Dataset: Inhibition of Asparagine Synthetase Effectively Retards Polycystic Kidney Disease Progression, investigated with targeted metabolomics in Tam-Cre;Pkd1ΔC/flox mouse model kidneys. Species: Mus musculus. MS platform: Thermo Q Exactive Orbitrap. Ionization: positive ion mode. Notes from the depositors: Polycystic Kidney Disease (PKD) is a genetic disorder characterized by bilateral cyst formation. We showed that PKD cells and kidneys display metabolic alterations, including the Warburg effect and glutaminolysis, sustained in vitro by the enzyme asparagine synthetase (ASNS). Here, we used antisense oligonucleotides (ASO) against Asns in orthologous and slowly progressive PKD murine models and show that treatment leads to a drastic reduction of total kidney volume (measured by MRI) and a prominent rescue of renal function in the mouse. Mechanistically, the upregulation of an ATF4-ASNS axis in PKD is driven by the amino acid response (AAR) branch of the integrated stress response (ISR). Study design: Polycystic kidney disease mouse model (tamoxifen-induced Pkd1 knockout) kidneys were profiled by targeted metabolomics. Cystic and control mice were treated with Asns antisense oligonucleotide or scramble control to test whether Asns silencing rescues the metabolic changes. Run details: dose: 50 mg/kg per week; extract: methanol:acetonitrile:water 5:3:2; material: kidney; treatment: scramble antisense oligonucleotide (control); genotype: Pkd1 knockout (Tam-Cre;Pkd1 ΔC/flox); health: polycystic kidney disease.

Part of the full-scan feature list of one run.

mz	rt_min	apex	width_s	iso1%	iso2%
813.561	3.76	5.8e4	1	-	-
105.043	3.76	5.8e4	2	-	-
558.486	3.76	5.3e4	3	-	-
756.553	3.76	1.5e6	2	40	9
832.585	3.76	1.4e6	2	45	-
764.523	3.76	1.3e6	5	49	-
761.589	3.76	1.3e6	5	25	-
724.528	3.76	1.1e6	5	42	-
768.555	3.76	9.4e5	5	56	16
590.322	3.76	8.2e5	2	32	-
544.340	3.76	8.0e5	2	34	-
165.113	3.76	6.8e5	2	-	-
750.544	3.76	6.6e5	4	43	-
834.601	3.76	6.5e5	4	52	25
224.988	3.76	5.7e5	1	-	-
794.606	3.76	4.5e5	4	47	15
780.554	3.76	4.3e5	3	45	-
86.953	3.76	4.1e5	3	-	-
793.559	3.76	4.1e5	2	56	-
816.590	3.76	4.0e5	2	48	22
786.541	3.76	3.8e5	1	48	-
330.204	3.76	3.8e5	1	-	-
289.177	3.76	3.5e5	1	-	-
788.615	3.76	3.5e5	4	-	-
816.552	3.76	3.2e5	1	87	-
566.322	3.76	3.2e5	2	-	-
896.539	3.76	3.1e5	1	47	-
872.539	3.76	3.0e5	1	65	-
772.526	3.76	2.9e5	2	50	-
806.061	3.76	2.9e5	1	61	-
130.159	3.76	2.8e5	1	-	-
222.954	3.76	2.8e5	1	-	-
778.536	3.76	2.6e5	2	52	-
762.505	3.76	2.3e5	2	51	-
820.622	3.76	2.2e5	4	-	-
854.568	3.76	2.1e5	2	58	-
856.584	3.76	2.0e5	2	57	-
242.925	3.76	2.0e5	1	-	-
194.118	3.76	2.0e5	1	-	-
345.897	3.76	1.9e5	1	-	-
413.885	3.76	1.9e5	1	-	-
89.731	3.76	1.8e5	2	-	-
248.164	3.76	1.8e5	1	-	-
87.064	3.76	1.8e5	2	-	-
115.123	3.76	1.8e5	3	-	-
249.915	3.76	1.8e5	1	-	-
277.910	3.76	1.8e5	1	-	-
808.077	3.76	1.8e5	2	-	-
794.061	3.76	1.7e5	1	132	-
805.053	3.76	1.7e5	1	-	-
812.521	3.76	1.6e5	1	46	-
795.574	3.76	1.6e5	1	60	-
829.053	3.76	1.6e5	1	-	-
814.575	3.76	1.6e5	3	-	-
92.062	3.76	1.4e5	1	-	-
441.188	3.76	1.3e5	1	-	-
858.601	3.76	1.2e5	1	41	-
258.146	3.76	1.2e5	2	-	-
136.062	3.76	1.1e5	1	-	-
793.053	3.76	1.1e5	1	-	-
723.542	3.76	1.1e5	1	-	-
749.532	3.76	1.1e5	1	-	-
831.069	3.76	1.0e5	2	-	-
802.536	3.76	1.0e5	2	-	-
84.510	3.76	1.0e5	1	-	-
824.537	3.76	1.0e5	2	-	-
745.558	3.76	9.7e4	1	-	-
900.570	3.76	9.6e4	1	-	-
105.954	3.76	9.5e4	1	-	-
89.843	3.76	9.5e4	1	-	-
794.509	3.76	9.3e4	2	-	-
783.070	3.76	9.3e4	1	-	-
481.872	3.76	9.1e4	1	-	-
876.571	3.76	8.7e4	2	-	-
87.401	3.76	8.3e4	1	-	-
90.067	3.76	7.5e4	1	-	-
172.094	3.76	6.5e4	1	-	-
229.137	3.76	6.0e4	2	-	-
821.083	3.76	5.5e4	2	-	-
230.140	3.77	1.4e6	1	-	-
90.507	3.77	1.4e6	2	-	-
200.972	3.77	1.3e6	2	-	-
790.574	3.77	5.9e5	4	-	-
353.220	3.77	5.7e5	1	-	-
820.526	3.77	4.7e5	1	49	-
221.994	3.77	4.6e5	2	-	-
844.526	3.77	4.3e5	2	64	-
194.154	3.77	3.8e5	2	-	-
121.966	3.77	3.2e5	1	-	-
222.112	3.77	2.4e5	1	-	-
312.193	3.77	2.3e5	1	-	-
123.964	3.77	2.2e5	1	-	-
785.579	3.77	2.1e5	2	-	-
206.140	3.77	1.9e5	1	-	-
798.541	3.77	1.6e5	2	-	-
744.591	3.77	1.5e5	2	50	-
213.142	3.77	1.5e5	2	-	-
150.128	3.77	1.4e5	2	-	-
81.619	3.77	9.6e4	1	-	-
118.086	3.77	1.0e6	2	-	-
354.932	3.77	6.2e5	2	-	-
182.962	3.77	5.9e5	2	-	-
769.594	3.77	2.8e5	4	31	-
226.217	3.77	2.1e5	1	-	-
241.204	3.78	1.4e6	1	-	-
315.929	3.78	4.7e5	1	-	-
572.335	3.78	2.0e5	1	-	-
289.889	3.78	1.6e6	2	-	-
91.009	3.78	1.4e6	2	-	-
145.954	3.78	1.4e6	2	-	-
117.960	3.78	1.3e6	2	-	-
133.033	3.78	1.3e6	1	-	-
312.633	3.78	1.2e6	2	-	-
113.518	3.78	1.1e6	1	-	-
100.011	3.78	1.1e6	1	-	-
143.981	3.78	1.1e6	2	-	-
78.999	3.78	1.0e6	2	-	-
184.485	3.78	9.8e5	2	-	-
811.605	3.78	9.4e5	4	37	-
332.917	3.78	8.9e5	1	-	-
334.912	3.78	7.7e5	1	-	-
187.981	3.78	7.3e5	2	-	-
291.890	3.78	7.2e5	1	-	-
101.010	3.78	6.4e5	1	-	-
190.978	3.78	6.3e5	2	-	-
163.965	3.78	6.2e5	2	-	-
313.631	3.78	6.2e5	1	-	-
94.546	3.78	5.9e5	3	-	-
101.011	3.78	5.9e5	1	-	-
69.994	3.78	5.3e5	1	-	-
293.885	3.78	5.2e5	1	-	-
379.243	3.78	5.1e5	2	-	-
94.547	3.78	5.1e5	3	-	-
157.989	3.78	3.7e5	2	-	-
92.005	3.78	3.6e5	3	-	-
370.246	3.78	3.6e5	2	-	-
390.727	3.78	3.4e5	2	-	-
208.015	3.78	3.2e5	2	-	-
505.712	3.78	3.1e5	2	-	-
304.300	3.78	2.9e5	2	-	-
114.526	3.78	2.8e5	1	-	-
493.713	3.78	2.7e5	2	-	-
789.619	3.78	2.6e5	2	-	-
70.991	3.78	2.6e5	3	-	-
134.041	3.78	2.4e5	2	-	-
746.607	3.78	2.3e5	4	-	-
408.758	3.78	2.1e5	3	-	-
177.981	3.78	1.9e5	8	-	-
330.916	3.79	1.6e6	2	-	-
112.517	3.79	1.4e6	2	-	-
181.014	3.79	1.3e6	2	-	-
185.983	3.79	1.3e6	2	-	-
764.559	3.79	1.2e6	4	52	24
151.035	3.79	1.2e6	2	-	-
92.504	3.79	1.1e6	2	-	-
784.576	3.79	1.0e6	4	-	-
185.997	3.79	1.0e6	2	-	-
228.008	3.79	1.0e6	2	-	-
95.044	3.79	9.0e5	3	-	-
113.528	3.79	8.4e5	2	-	-
311.633	3.79	8.2e5	1	59	-
112.967	3.79	7.8e5	4	-	-
291.885	3.79	7.5e5	1	-	-
131.022	3.79	7.5e5	2	-	-
120.526	3.79	7.1e5	2	-	-
398.725	3.79	6.8e5	2	-	-
701.560	3.79	6.5e5	5	31	-
211.011	3.79	6.2e5	2	-	-
332.911	3.79	6.2e5	1	-	-
118.028	3.79	5.8e5	2	-	-
183.010	3.79	5.8e5	2	-	-
121.023	3.79	5.4e5	2	-	-
123.040	3.79	5.4e5	2	-	-
91.006	3.79	5.2e5	2	-	-
132.032	3.79	4.9e5	2	-	-
98.961	3.79	4.9e5	2	-	-
307.900	3.79	4.8e5	2	-	-
83.536	3.79	4.8e5	2	-	-
133.975	3.79	4.7e5	2	-	-
133.030	3.79	4.5e5	1	-	-
152.047	3.79	4.3e5	2	-	-
125.972	3.79	4.3e5	2	-	-
182.022	3.79	4.2e5	2	-	-
145.981	3.79	3.7e5	2	-	-
792.590	3.79	3.7e5	4	-	-
420.251	3.79	3.6e5	4	-	-
176.492	3.79	3.3e5	2	-	-
160.984	3.79	3.1e5	4	-	-
124.964	3.79	3.1e5	2	-	-
313.929	3.79	3.0e5	4	-	-
93.504	3.79	2.8e5	3	-	-
752.559	3.79	2.8e5	5	-	-
822.531	3.79	2.6e5	2	-	-
331.915	3.79	2.5e5	2	-	-
169.984	3.79	2.4e5	2	-	-
480.309	3.79	2.3e5	4	-	-
411.722	3.79	2.3e5	3	-	-
423.732	3.79	2.3e5	2	-	-
403.735	3.79	2.1e5	2	-	-
147.952	3.79	1.9e5	1	-	-
214.004	3.79	1.7e5	4	-	-
140.962	3.79	1.5e6	2	-	-
133.530	3.79	1.4e6	2	-	-
167.013	3.79	1.3e6	4	-	-
153.993	3.79	1.0e6	2	-	-
73.532	3.79	9.7e5	2	-	-
438.298	3.79	9.4e5	2	28	-
108.518	3.79	8.8e5	2	-	-
478.329	3.79	8.5e5	3	33	-
172.977	3.79	8.4e5	3	-	-
101.012	3.79	7.4e5	2	-	-
405.740	3.79	7.0e5	3	-	-
768.590	3.79	6.5e5	4	-	-
131.035	3.79	6.4e5	1	-	-
504.714	3.79	5.9e5	2	48	-
102.509	3.79	5.6e5	2	-	-
342.278	3.79	5.5e5	4	-	-
119.514	3.79	5.2e5	3	-	-
114.518	3.79	5.0e5	2	-	-
175.492	3.79	4.9e5	5	-	-
163.984	3.79	4.5e5	2	-	-
114.558	3.79	4.3e5	2	-	-
119.515	3.79	4.1e5	2	-	-
142.984	3.79	4.0e5	2	-	-
791.578	3.79	3.7e5	4	-	-
429.750	3.79	3.6e5	3	-	-
153.959	3.79	3.4e5	2	-	-
491.713	3.79	3.4e5	5	77	-
417.741	3.79	1.7e5	2	-	-
411.740	3.79	1.0e6	3	35	-
108.023	3.79	9.8e5	4	-	-
389.727	3.79	8.1e5	4	48	-
102.536	3.79	7.1e5	5	-	-
150.996	3.79	6.6e5	3	-	-
196.994	3.79	5.9e5	4	-	-
99.011	3.79	5.6e5	3	-	-
70.013	3.79	3.8e5	2	-	-
267.126	3.79	3.7e5	2	-	-
83.038	3.79	3.7e5	1	-	-
417.750	3.79	3.6e5	3	-	-
110.542	3.79	3.6e5	2	-	-
193.999	3.79	3.6e5	3	-	-
414.763	3.79	3.4e5	3	-	-
403.743	3.79	2.8e5	4	-	-
118.029	3.79	2.8e5	2	-	-
182.980	3.79	2.6e5	1	-	-
287.639	3.79	2.4e5	2	-	-
166.994	3.79	2.4e5	2	-	-
359.167	3.79	2.1e5	3	-	-
415.261	3.80	1.5e6	4	-	-
154.967	3.80	1.5e6	3	-	-
409.724	3.80	1.2e6	3	66	-
125.986	3.80	1.1e6	4	-	-
740.523	3.80	9.9e5	5	-	-
161.494	3.80	8.7e5	1	-	-
422.762	3.80	7.2e5	2	57	-
105.520	3.80	7.2e5	2	-	-
418.250	3.80	6.7e5	2	-	-
131.023	3.80	6.6e5	2	-	-
431.749	3.80	6.2e5	2	55	-
117.026	3.80	6.2e5	3	-	-
96.515	3.80	5.9e5	2	-	-
430.250	3.80	5.6e5	3	-	-
425.252	3.80	4.3e5	2	-	-
203.022	3.80	4.2e5	2	-	-
423.234	3.80	4.0e5	4	58	-
129.525	3.80	3.2e5	2	-	-
492.714	3.80	3.2e5	2	-	-
402.773	3.80	2.9e5	2	-	-
137.538	3.80	1.8e5	1	-	-
137.038	3.80	1.5e6	2	-	-
105.016	3.80	1.4e6	3	-	-
178.991	3.80	1.2e6	4	-	-
397.724	3.80	1.1e6	3	58	-
117.024	3.80	8.9e5	2	-	-
410.732	3.80	7.7e5	2	56	-
443.756	3.80	6.8e5	2	41	-
165.983	3.80	6.8e5	2	-	-
127.972	3.80	6.8e5	2	-	-
410.762	3.80	6.3e5	2	57	-
96.011	3.80	5.6e5	2	-	-
503.713	3.80	5.5e5	2	38	-
166.991	3.80	5.1e5	1	-	-
150.988	3.80	4.9e5	2	-	-
437.252	3.80	4.6e5	1	-	-
110.523	3.80	4.1e5	4	-	-
422.751	3.80	3.6e5	4	68	-
424.766	3.80	3.4e5	2	59	-
445.765	3.80	3.4e5	2	-	-
444.764	3.80	3.4e5	2	-	-
152.489	3.80	2.8e5	3	-	-
401.727	3.80	2.6e5	4	-	-
378.243	3.81	8.5e5	3	51	-
125.964	3.81	6.0e5	2	-	-
191.001	3.81	4.6e5	2	-	-
115.527	3.81	4.0e5	2	-	-
552.402	3.81	2.6e5	5	-	-
126.030	3.81	2.3e5	2	-	-
99.012	3.81	1.5e6	3	-	-
420.764	3.81	1.3e6	4	40	-
432.764	3.81	1.3e6	3	41	-
168.999	3.81	1.0e6	2	-	-
409.743	3.81	1.0e6	4	43	-
741.526	3.81	6.2e5	4	-	-
766.538	3.81	6.2e5	4	54	-
402.735	3.81	6.1e5	4	-	-
422.732	3.81	5.4e5	3	-	-
193.504	3.81	4.2e5	2	-	-
166.004	3.81	4.1e5	3	-	-
433.297	3.81	4.0e5	3	-	-
412.242	3.81	3.9e5	3	-	-
610.372	3.81	3.5e5	1	-	-
411.758	3.81	3.3e5	5	-	-
140.981	3.81	3.0e5	2	-	-
91.028	3.81	2.8e5	4	-	-
119.515	3.81	2.6e5	5	-	-
80.051	3.81	2.5e5	4	-	-
202.509	3.81	2.4e5	2	-	-
400.766	3.81	2.0e5	4	-	-
343.286	3.81	1.8e5	4	-	-
179.991	3.81	1.8e5	4	-	-
300.633	3.82	1.2e6	2	40	-
464.314	3.82	1.0e6	2	26	-
298.635	3.82	6.2e5	1	-	-
224.012	3.82	5.9e5	13	-	-
131.035	3.82	5.5e5	1	-	-
301.631	3.82	5.4e5	1	-	-
117.028	3.82	5.3e5	2	-	-
291.647	3.82	5.2e5	1	-	-
131.023	3.82	5.0e5	3	-	-
406.242	3.82	4.2e5	2	-	-
451.165	3.82	3.2e5	2	-	-
383.167	3.82	2.7e5	3	-	-
117.524	3.82	2.0e5	2	-	-
113.029	3.82	1.9e5	2	-	-
370.355	3.82	1.6e5	4	-	-
288.633	3.82	1.1e6	2	24	-
259.620	3.82	5.7e5	2	-	-
289.631	3.82	4.7e5	1	-	-
337.595	3.82	4.6e5	1	-	-
294.072	3.82	4.5e5	4	-	-
349.595	3.82	3.7e5	2	-	-
279.647	3.82	3.5e5	1	-	-
118.017	3.82	2.3e5	3	-	-
423.769	3.82	1.3e5	1	-	-
494.324	3.83	1.3e6	1	25	-
274.625	3.83	8.4e5	2	27	-
112.024	3.83	1.9e5	4	-	-
415.763	3.83	6.0e5	4	-	-
74.060	3.83	2.2e5	5	-	-
182.980	3.84	2.1e5	2	-	-
110.523	3.84	2.0e5	2	-	-
118.029	3.84	1.4e5	7	-	-
82.022	3.84	1.4e5	6	-	-
161.995	3.84	1.4e5	2	-	-
105.520	3.85	6.8e5	3	-	-
84.081	3.85	3.2e5	5	-	-
206.020	3.85	2.2e5	2	-	-
441.189	3.85	2.0e5	5	-	-
110.008	3.86	2.2e5	6	-	-
525.375	3.86	1.2e5	3	-	-
131.035	3.86	5.0e5	2	-	-
113.029	3.86	1.6e5	3	-	-
154.994	3.87	2.3e5	7	-	-
111.023	3.87	5.5e5	3	-	-
310.162	3.87	3.5e5	5	54	-
89.002	3.87	1.6e5	4	-	-
415.171	3.87	1.1e5	3	-	-
167.013	3.88	6.5e5	4	-	-
524.371	3.88	3.9e5	4	-	-
878.750	3.88	2.3e5	3	-	-
139.018	3.88	1.6e5	4	-	-
173.957	3.88	1.5e5	2	-	-
300.921	3.88	1.1e5	2	-	-
207.018	3.88	1.1e6	6	-	-
117.028	3.88	7.0e5	5	-	-
110.524	3.88	3.1e5	1	-	-
327.918	3.88	1.9e5	3	-	-
346.154	3.88	1.5e5	2	-	-
596.356	3.88	1.4e5	2	-	-
81.521	3.88	1.2e6	6	-	-
109.524	3.88	1.1e6	14	-	-
107.020	3.88	5.9e5	2	-	-
213.983	3.88	5.8e5	3	-	-
98.508	3.88	3.0e5	2	-	-
308.858	3.88	1.9e5	2	-	-
99.015	3.88	1.7e5	3	-	-
87.510	3.88	9.8e4	1	-	-
318.887	3.89	1.4e6	4	-	-
277.860	3.89	3.9e5	4	-	-
249.593	3.89	3.2e5	7	-	-
170.961	3.89	2.9e5	3	-	-
215.980	3.89	2.5e5	4	-	-
113.518	3.89	2.0e5	5	-	-
271.227	3.89	1.4e5	5	-	-
191.962	3.89	1.2e5	3	-	-
325.641	3.89	1.1e5	3	-	-
98.514	3.89	1.0e6	2	-	-
169.977	3.89	4.5e5	8	-	-
295.871	3.89	2.7e5	4	-	-
